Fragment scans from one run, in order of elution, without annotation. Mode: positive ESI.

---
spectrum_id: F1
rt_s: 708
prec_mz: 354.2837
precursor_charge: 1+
ms2:
- [103.0906, 100]
- [175.1022, 89]
- [337.3296, 23]

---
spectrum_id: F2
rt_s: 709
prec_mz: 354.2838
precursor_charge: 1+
ms2:
- [103.1250, 100]
- [175.1318, 88]
- [337.3680, 24]

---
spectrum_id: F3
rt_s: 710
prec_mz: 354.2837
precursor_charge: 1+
ms2:
- [103.0781, 100]
- [175.0944, 86]
- [337.1777, 28]

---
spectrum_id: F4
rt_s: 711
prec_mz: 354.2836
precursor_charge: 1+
ms2:
- [103.0969, 100]
- [175.1393, 90]
- [337.3185, 22]

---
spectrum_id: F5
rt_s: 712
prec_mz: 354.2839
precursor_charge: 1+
ms2:
- [103.0967, 100]
- [175.0798, 87]
- [337.1706, 28]

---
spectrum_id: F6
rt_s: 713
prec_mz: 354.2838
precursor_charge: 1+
ms2:
- [103.1136, 100]
- [175.1107, 85]
- [337.3304, 23]

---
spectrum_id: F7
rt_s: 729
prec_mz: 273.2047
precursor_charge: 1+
ms2:
- [111.1309, 5]
- [129.0733, 7]
- [143.1163, 75]
- [161.0898, 100]
- [215.2365, 4]
- [216.2706, 2]
- [227.0957, 3]
- [228.1468, 6]
- [229.1698, 5]
- [230.1253, 5]
- [241.1681, 18]
- [242.2018, 2]
- [255.3087, 3]

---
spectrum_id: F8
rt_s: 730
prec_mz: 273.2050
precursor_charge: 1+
ms2:
- [111.0922, 4]
- [129.0555, 7]
- [143.0710, 76]
- [161.0916, 100]
- [214.2493, 3]
- [215.1940, 6]
- [216.2370, 3]
- [217.2657, 3]
- [227.1581, 5]
- [228.1740, 6]
- [229.1460, 4]
- [230.2030, 5]
- [231.2621, 3]
- [241.2048, 18]
- [243.2058, 2]
- [255.2190, 3]

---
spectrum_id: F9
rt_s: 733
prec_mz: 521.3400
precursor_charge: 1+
ms2:
- [258.3101, 3]
- [443.4262, 2]
- [502.3051, 55]
- [502.9631, 100]
- [503.5948, 50]
- [504.2773, 4]

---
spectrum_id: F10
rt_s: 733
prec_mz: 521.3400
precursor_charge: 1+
ms2:
- [185.1770, 6]
- [258.2474, 3]
- [443.3841, 3]
- [503.5498, 100]
- [504.1569, 4]

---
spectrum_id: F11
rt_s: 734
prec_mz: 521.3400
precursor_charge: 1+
ms2:
- [185.1443, 3]
- [502.6624, 100]
- [503.3922, 32]
- [504.0295, 2]

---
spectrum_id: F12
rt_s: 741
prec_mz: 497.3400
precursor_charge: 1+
ms2:
- [185.2089, 5]
- [478.6823, 100]
- [479.5799, 62]

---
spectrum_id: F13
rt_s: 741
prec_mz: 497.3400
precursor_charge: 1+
ms2:
- [184.0978, 100]
- [185.0500, 8]
- [479.3781, 72]
- [479.9829, 4]

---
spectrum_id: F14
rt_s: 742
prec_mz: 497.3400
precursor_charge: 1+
ms2:
- [185.0431, 3]
- [478.6521, 100]
- [479.4023, 23]

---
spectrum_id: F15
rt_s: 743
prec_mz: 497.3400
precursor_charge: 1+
ms2:
- [184.0984, 90]
- [185.0919, 8]
- [479.4016, 100]

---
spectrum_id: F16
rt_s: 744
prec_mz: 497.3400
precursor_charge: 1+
ms2:
- [184.0982, 92]
- [185.0708, 8]
- [479.3728, 100]

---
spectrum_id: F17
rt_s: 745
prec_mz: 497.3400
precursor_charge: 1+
ms2:
- [184.1080, 100]
- [185.0925, 8]
- [479.4027, 91]
- [480.0785, 5]

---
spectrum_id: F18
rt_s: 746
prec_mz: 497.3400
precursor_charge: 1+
ms2:
- [184.1000, 46]
- [185.0744, 5]
- [478.4312, 100]
- [479.4151, 72]

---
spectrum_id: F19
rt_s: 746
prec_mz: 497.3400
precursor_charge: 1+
ms2:
- [185.1230, 3]
- [478.6791, 100]
- [479.4318, 40]

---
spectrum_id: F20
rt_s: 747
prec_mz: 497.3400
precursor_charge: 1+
ms2:
- [184.0866, 100]
- [185.0550, 9]
- [258.1987, 2]
- [479.3294, 96]
- [479.9672, 5]

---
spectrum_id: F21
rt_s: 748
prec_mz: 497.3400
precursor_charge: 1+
ms2:
- [184.0975, 25]
- [478.5797, 100]
- [479.3674, 26]

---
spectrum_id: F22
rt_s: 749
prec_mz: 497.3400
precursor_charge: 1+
ms2:
- [184.0663, 50]
- [185.0580, 7]
- [478.3892, 100]
- [479.3274, 75]

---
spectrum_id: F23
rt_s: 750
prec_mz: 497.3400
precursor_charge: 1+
ms2:
- [184.0477, 49]
- [185.0342, 6]
- [478.4124, 100]
- [479.3706, 71]

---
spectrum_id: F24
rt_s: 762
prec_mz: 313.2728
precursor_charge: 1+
ms2:
- [97.1354, 13]
- [103.1104, 5]
- [109.1483, 34]
- [117.1385, 3]
- [123.1387, 26]
- [125.1479, 7]
- [137.1382, 14]
- [139.1308, 3]
- [151.1322, 8]
- [159.1376, 2]
- [165.1864, 5]
- [173.1911, 2]
- [187.1714, 3]
- [201.1481, 3]
- [221.2615, 9]
- [239.2736, 42]
- [257.3145, 100]
- [269.2046, 3]
- [281.3155, 14]

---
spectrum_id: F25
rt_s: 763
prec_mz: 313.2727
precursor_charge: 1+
ms2:
- [95.1061, 40]
- [103.1257, 5]
- [109.1375, 34]
- [117.1313, 3]
- [123.1444, 27]
- [125.1608, 7]
- [137.1548, 15]
- [139.1321, 3]
- [151.1410, 8]
- [165.1632, 6]
- [173.1650, 3]
- [179.1973, 2]
- [187.1801, 2]
- [201.1916, 2]
- [221.2544, 10]
- [239.2768, 42]
- [257.3006, 100]
- [281.3007, 11]

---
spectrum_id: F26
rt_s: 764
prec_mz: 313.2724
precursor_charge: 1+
ms2:
- [103.0901, 12]
- [111.1431, 15]
- [117.1217, 7]
- [123.1430, 58]
- [125.1664, 17]
- [135.1260, 4]
- [137.1579, 38]
- [145.1613, 4]
- [149.1546, 6]
- [159.1225, 3]
- [163.1823, 3]
- [165.1881, 16]
- [167.1915, 2]
- [187.1996, 7]
- [215.2479, 3]
- [221.2788, 24]
- [239.2824, 100]
- [263.2913, 4]
- [268.2619, 2]
- [269.2804, 3]
- [281.3335, 18]

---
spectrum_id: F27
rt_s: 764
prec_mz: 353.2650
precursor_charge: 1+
ms2:
- [150.1518, 13]
- [158.1354, 13]
- [163.1294, 9]
- [177.0777, 11]
- [185.0921, 13]
- [196.1067, 20]
- [200.1304, 29]
- [201.9960, 18]
- [216.2162, 20]
- [217.1266, 17]
- [225.1658, 8]
- [237.2700, 11]
- [242.2113, 12]
- [243.9562, 8]
- [266.3170, 21]
- [278.3017, 11]
- [279.1206, 22]
- [282.1927, 10]
- [293.2147, 78]
- [294.3423, 19]
- [295.2493, 52]
- [297.3668, 23]
- [298.2362, 11]
- [307.3531, 63]
- [308.3168, 56]
- [309.3603, 44]
- [311.2514, 36]
- [315.3847, 13]
- [321.3237, 57]
- [322.2854, 27]
- [323.1757, 61]
- [325.2234, 100]
- [338.4027, 14]
- [341.0952, 15]
- [350.2310, 9]

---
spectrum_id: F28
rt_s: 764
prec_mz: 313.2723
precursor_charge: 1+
ms2:
- [103.1065, 11]
- [117.1493, 7]
- [123.1594, 62]
- [137.1588, 38]
- [139.1288, 6]
- [149.1314, 4]
- [151.1462, 20]
- [159.1820, 4]
- [163.2034, 2]
- [165.1722, 16]
- [173.1590, 5]
- [179.1766, 5]
- [187.1340, 7]
- [201.2527, 6]
- [215.2465, 4]
- [219.2380, 5]
- [221.2628, 22]
- [239.2710, 100]
- [268.3214, 2]
- [269.3084, 3]
- [281.2555, 18]

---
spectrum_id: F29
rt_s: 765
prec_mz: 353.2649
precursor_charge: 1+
ms2:
- [137.0198, 11]
- [149.1843, 6]
- [158.1180, 11]
- [160.1098, 12]
- [175.1352, 13]
- [177.1970, 7]
- [209.0905, 7]
- [233.1811, 21]
- [237.2422, 12]
- [238.2031, 10]
- [240.2259, 15]
- [241.1816, 9]
- [245.0652, 8]
- [264.1556, 8]
- [266.3096, 16]
- [268.3095, 8]
- [269.2529, 9]
- [272.6975, 8]
- [281.1783, 9]
- [283.3110, 7]
- [293.1354, 90]
- [294.3254, 51]
- [296.2526, 39]
- [299.3581, 9]
- [307.1577, 35]
- [309.3566, 24]
- [310.3124, 27]
- [311.0889, 7]
- [312.2050, 13]
- [322.9502, 100]
- [324.2211, 13]
- [325.2365, 61]
- [334.4146, 14]
- [335.3802, 49]
- [343.7205, 11]
- [349.3888, 12]

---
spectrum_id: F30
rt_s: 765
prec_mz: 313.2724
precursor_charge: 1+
ms2:
- [95.1306, 36]
- [109.1439, 34]
- [111.1514, 6]
- [117.1207, 2]
- [123.1378, 26]
- [125.1650, 6]
- [137.1625, 16]
- [139.1296, 3]
- [151.1329, 8]
- [165.1916, 7]
- [173.1414, 2]
- [179.2167, 3]
- [187.2159, 3]
- [201.1821, 2]
- [219.2621, 2]
- [221.2569, 10]
- [239.2594, 40]
- [257.3170, 100]
- [281.3257, 10]

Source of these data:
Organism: Homo sapiens
Mass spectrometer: LTQ Orbitrap Velos (Thermo Scientific)
Run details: material: maternal plasma
Data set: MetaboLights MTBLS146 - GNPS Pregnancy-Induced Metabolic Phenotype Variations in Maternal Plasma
